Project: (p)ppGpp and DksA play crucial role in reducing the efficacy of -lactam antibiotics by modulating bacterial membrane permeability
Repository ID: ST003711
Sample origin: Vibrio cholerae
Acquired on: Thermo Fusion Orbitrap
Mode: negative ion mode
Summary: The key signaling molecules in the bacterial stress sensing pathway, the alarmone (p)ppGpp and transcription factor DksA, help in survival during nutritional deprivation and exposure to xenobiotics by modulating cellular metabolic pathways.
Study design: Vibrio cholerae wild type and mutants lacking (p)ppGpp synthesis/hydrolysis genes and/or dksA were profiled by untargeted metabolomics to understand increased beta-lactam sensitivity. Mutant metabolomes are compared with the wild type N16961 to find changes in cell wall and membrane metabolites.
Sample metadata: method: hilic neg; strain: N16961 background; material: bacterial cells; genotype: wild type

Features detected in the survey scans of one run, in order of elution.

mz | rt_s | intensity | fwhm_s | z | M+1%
336.7783 | 977 | 5.1e3 | 264 | - | -
195.0775 | 979 | 5.1e3 | 104 | - | -
98.0246 | 981 | 4.6e4 | 18 | - | -
98.9667 | 981 | 4.5e4 | 41 | - | -
134.0471 | 982 | 3.8e4 | 14 | - | -
129.0192 | 982 | 6.6e3 | 436 | - | -
134.8945 | 984 | 4.6e4 | 16 | - | -
180.8400 | 984 | 6.4e3 | 67 | - | -
183.1026 | 989 | 5.8e3 | 211 | - | -
98.0246 | 991 | 5.1e4 | 14 | - | -
145.0504 | 991 | 6.9e3 | 218 | - | -
132.0301 | 991 | 6.2e3 | 85 | - | -
203.0230 | 993 | 8.5e3 | 343 | - | -
157.0617 | 995 | 5.0e3 | 70 | - | -
100.0038 | 996 | 1.4e4 | 428 | - | -
134.0471 | 1000 | 4.2e4 | 91 | - | -
98.9667 | 1000 | 3.9e4 | 7 | - | -
490.8575 | 1002 | 1.0e4 | 91 | - | -
215.0099 | 1004 | 6.0e3 | 128 | - | -
492.8369 | 1004 | 5.6e3 | 218 | - | -
232.8375 | 1005 | 7.1e3 | 70 | - | -
116.9723 | 1007 | 4.6e4 | 21 | - | -
83.0249 | 1007 | 4.1e4 | 55 | - | -
117.0192 | 1007 | 2.4e4 | 379 | - | -
662.7675 | 1007 | 6.2e3 | 53 | - | -
180.8400 | 1007 | 5.2e3 | 51 | - | -
201.0255 | 1009 | 4.5e4 | 84 | - | -
417.3225 | 1011 | 5.0e3 | 123 | - | -
143.0712 | 1012 | 4.4e4 | 48 | - | -
112.9991 | 1012 | 6.9e3 | 72 | - | -
173.9574 | 1012 | 5.4e3 | 98 | - | -
129.0556 | 1016 | 4.7e4 | 14 | - | -
158.0821 | 1016 | 6.2e3 | 281 | - | -
444.8232 | 1018 | 6.0e3 | 60 | - | -
336.9713 | 1018 | 5.4e3 | 186 | - | -
435.2698 | 1019 | 5.0e3 | 63 | - | -
158.0902 | 1021 | 5.8e3 | 309 | - | -
470.7898 | 1021 | 5.3e3 | 17 | - | -
295.2029 | 1023 | 5.4e3 | 35 | - | -
412.9574 | 1025 | 8.4e3 | 264 | - | -
172.1059 | 1025 | 6.3e3 | 119 | - | -
114.0195 | 1026 | 2.3e4 | 491 | - | -
282.2522 | 1026 | 5.1e3 | 47 | - | -
98.9667 | 1028 | 4.6e4 | 14 | - | -
157.0869 | 1028 | 4.3e4 | 77 | - | -
230.9235 | 1030 | 9.5e3 | 448 | - | -
129.0556 | 1032 | 4.9e4 | 17 | - | -
127.0011 | 1032 | 3.3e4 | 17 | - | -
310.9345 | 1032 | 2.5e4 | 638 | - | -
348.7863 | 1032 | 5.9e3 | 544 | - | -
92.9747 | 1032 | 5.6e3 | 95 | - | -
176.9359 | 1033 | 5.4e3 | 155 | - | -
436.7527 | 1033 | 5.3e3 | 33 | - | -
98.0246 | 1037 | 5.1e4 | 35 | - | -
134.8945 | 1037 | 5.1e4 | 42 | - | -
317.2196 | 1037 | 6.9e3 | 72 | - | -
130.0508 | 1037 | 6.8e3 | 181 | - | -
291.0275 | 1039 | 8.0e3 | 61 | - | -
94.0296 | 1039 | 5.7e3 | 119 | - | -
215.0328 | 1039 | 5.2e3 | 14 | - | -
105.0192 | 1040 | 3.3e4 | 79 | - | -
131.0712 | 1040 | 1.3e4 | 724 | - | -
88.0038 | 1040 | 9.4e3 | 218 | - | -
115.0399 | 1042 | 5.3e4 | 250 | - | -
163.0399 | 1042 | 6.1e3 | 319 | - | -
295.1722 | 1044 | 9.0e3 | 61 | - | -
257.1985 | 1044 | 6.5e3 | 51 | - | -
211.1340 | 1044 | 5.4e3 | 259 | - | -
129.0556 | 1046 | 4.8e4 | 16 | - | -
143.0712 | 1046 | 4.6e4 | 56 | - | -
187.0098 | 1046 | 5.3e3 | 132 | - | -
98.0246 | 1047 | 5.5e4 | 28 | - | -
116.0352 | 1047 | 1.7e4 | 507 | - | -
144.0664 | 1047 | 6.1e3 | 96 | - | -
372.8312 | 1047 | 5.2e3 | 187 | - | -
89.9957 | 1047 | 5.0e3 | 118 | - | -
98.9667 | 1052 | 4.4e4 | 26 | - | -
185.1183 | 1052 | 1.6e4 | 739 | - | -
134.8945 | 1054 | 4.2e4 | 19 | - | -
192.9586 | 1054 | 1.6e4 | 443 | - | -
202.0263 | 1056 | 7.0e3 | 200 | - | -
432.8155 | 1056 | 5.9e3 | 42 | - | -
338.8935 | 1058 | 6.5e3 | 165 | - | -
103.0035 | 1059 | 8.9e3 | 195 | - | -
120.9276 | 1059 | 5.5e3 | 123 | - | -
129.0555 | 1061 | 4.7e4 | 12 | - | -
83.0249 | 1061 | 3.9e4 | 47 | - | -
127.0011 | 1061 | 3.3e4 | 26 | - | -
113.0242 | 1061 | 1.1e4 | 703 | - | -
218.0065 | 1061 | 1.1e4 | 104 | - | -
171.0662 | 1061 | 7.3e3 | 40 | - | -
173.1182 | 1061 | 6.0e3 | 508 | - | -
205.1598 | 1063 | 5.0e3 | 63 | - | -
105.0192 | 1066 | 3.0e4 | 25 | - | -
116.9723 | 1068 | 5.0e4 | 9 | - | -
157.0869 | 1068 | 4.0e4 | 24 | - | -
129.0555 | 1072 | 4.7e4 | 12 | - | -
134.8945 | 1072 | 4.4e4 | 7 | - | -
221.0667 | 1073 | 5.5e3 | 34 | - | -
102.0276 | 1073 | 5.2e3 | 79 | - | -
